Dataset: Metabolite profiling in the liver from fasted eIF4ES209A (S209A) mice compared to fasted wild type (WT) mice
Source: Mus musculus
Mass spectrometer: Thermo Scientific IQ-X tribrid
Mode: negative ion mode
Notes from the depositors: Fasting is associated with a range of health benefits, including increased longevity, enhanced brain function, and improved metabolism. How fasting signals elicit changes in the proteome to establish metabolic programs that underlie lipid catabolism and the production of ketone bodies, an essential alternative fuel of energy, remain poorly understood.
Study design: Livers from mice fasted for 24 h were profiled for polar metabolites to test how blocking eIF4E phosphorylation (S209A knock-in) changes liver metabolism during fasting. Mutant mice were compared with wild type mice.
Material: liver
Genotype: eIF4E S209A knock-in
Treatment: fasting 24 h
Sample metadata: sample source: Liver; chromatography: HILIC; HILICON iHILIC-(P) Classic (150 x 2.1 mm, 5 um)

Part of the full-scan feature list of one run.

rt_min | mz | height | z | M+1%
1.48 | 157.123 | 4.9e7 | 1 | 10
1.48 | 762.508 | 2.5e6 | 1 | 47
1.48 | 221.082 | 2.4e6 | - | -
1.48 | 403.234 | 1.5e6 | 1 | 24
1.48 | 171.139 | 1.4e6 | - | -
1.48 | 315.254 | 1.3e6 | 1 | 22
1.48 | 216.106 | 1.1e6 | - | -
1.48 | 305.179 | 8.7e5 | - | -
1.48 | 286.161 | 8.4e5 | 2 | 31
1.48 | 202.054 | 8.2e5 | - | -
1.48 | 788.523 | 6.4e5 | - | -
1.48 | 243.197 | 5.7e5 | - | -
1.48 | 116.929 | 4.9e5 | - | -
1.48 | 199.170 | 4.4e5 | 1 | 12
1.48 | 169.123 | 3.7e5 | - | -
1.48 | 253.145 | 3.5e5 | - | -
1.48 | 189.113 | 3.0e5 | - | -
1.48 | 172.007 | 3.0e5 | - | -
1.48 | 213.150 | 3.0e5 | - | -
1.48 | 415.234 | 3.0e5 | 1 | 15
1.48 | 187.134 | 2.6e5 | - | -
1.48 | 241.181 | 2.6e5 | - | -
1.48 | 760.492 | 2.5e5 | 1 | 44
1.48 | 271.228 | 2.4e5 | - | -
1.50 | 279.233 | 8.3e6 | 1 | 19
1.50 | 255.233 | 4.6e6 | 1 | 15
1.50 | 281.249 | 2.4e6 | 1 | 20
1.50 | 199.134 | 1.2e6 | - | -
1.50 | 297.244 | 1.1e6 | 1 | 18
1.50 | 227.202 | 1.0e6 | 1 | 15
1.50 | 287.223 | 9.5e5 | 1 | 19
1.50 | 341.233 | 9.2e5 | 1 | 22
1.50 | 496.274 | 7.9e5 | 1 | 31
1.50 | 159.103 | 6.8e5 | - | -
1.50 | 313.239 | 5.9e5 | 1 | 19
1.50 | 205.160 | 5.1e5 | - | -
1.50 | 415.249 | 5.0e5 | 1 | 31
1.50 | 269.212 | 5.0e5 | 1 | 15
1.50 | 283.264 | 5.0e5 | 1 | 18
1.50 | 253.217 | 4.9e5 | 1 | 15
